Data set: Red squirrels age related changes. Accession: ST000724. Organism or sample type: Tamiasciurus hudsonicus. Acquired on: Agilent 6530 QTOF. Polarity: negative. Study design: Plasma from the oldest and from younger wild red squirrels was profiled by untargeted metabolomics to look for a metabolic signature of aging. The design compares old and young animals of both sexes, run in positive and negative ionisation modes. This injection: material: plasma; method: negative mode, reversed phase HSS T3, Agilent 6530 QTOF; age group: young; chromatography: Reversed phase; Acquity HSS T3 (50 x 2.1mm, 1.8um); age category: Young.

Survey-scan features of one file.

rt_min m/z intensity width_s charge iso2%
25.34 173.958 5.7e3 4 - -
25.34 814.597 4.8e3 5 1 -
25.34 362.946 2.8e3 9 - -
25.34 180.973 1.6e3 35 - -
25.35 804.578 2.2e3 9 - -
25.35 882.593 1.3e3 5 - -
25.35 816.614 1.3e3 3 - -
25.35 159.947 2.2e3 51 - -
25.35 348.947 1.5e3 10 - -
25.35 688.566 1.4e3 5 - -
25.36 218.955 3.2e3 32 - -
25.36 840.611 2.0e3 12 - -
25.36 207.924 1.9e3 7 1 31
25.37 231.931 3.4e3 30 - -
25.37 597.305 3.1e3 24 1 -
25.37 868.606 3.0e3 5 1 -
25.37 698.594 2.2e3 6 1 -
25.37 841.625 1.6e3 6 - -
25.37 164.922 1.6e3 7 - -
25.38 381.374 1.7e3 5 - -
25.39 861.563 1.8e3 17 - -
25.39 842.536 1.6e3 5 1 -
25.40 780.566 2.4e3 5 1 -
25.41 794.586 2.2e3 4 - -
25.41 889.577 1.7e3 6 1 -
25.41 171.945 1.6e3 13 - -
25.42 715.574 2.2e3 4 1 -
25.42 102.942 1.8e3 8 - -
25.42 242.943 1.3e3 30 - -
25.43 793.597 4.5e3 4 - -
25.43 871.610 4.2e3 6 1 27
25.43 685.510 1.5e3 4 - -
25.44 702.543 3.5e3 5 1 11
25.44 147.927 2.1e3 9 - -
25.44 795.587 2.0e3 5 1 -
25.45 948.594 2.4e3 6 - -
25.45 134.865 1.7e3 9 - -
25.45 686.592 1.4e3 6 1 -
25.45 636.558 8.1e3 4 1 11
25.45 838.597 4.6e3 5 1 -
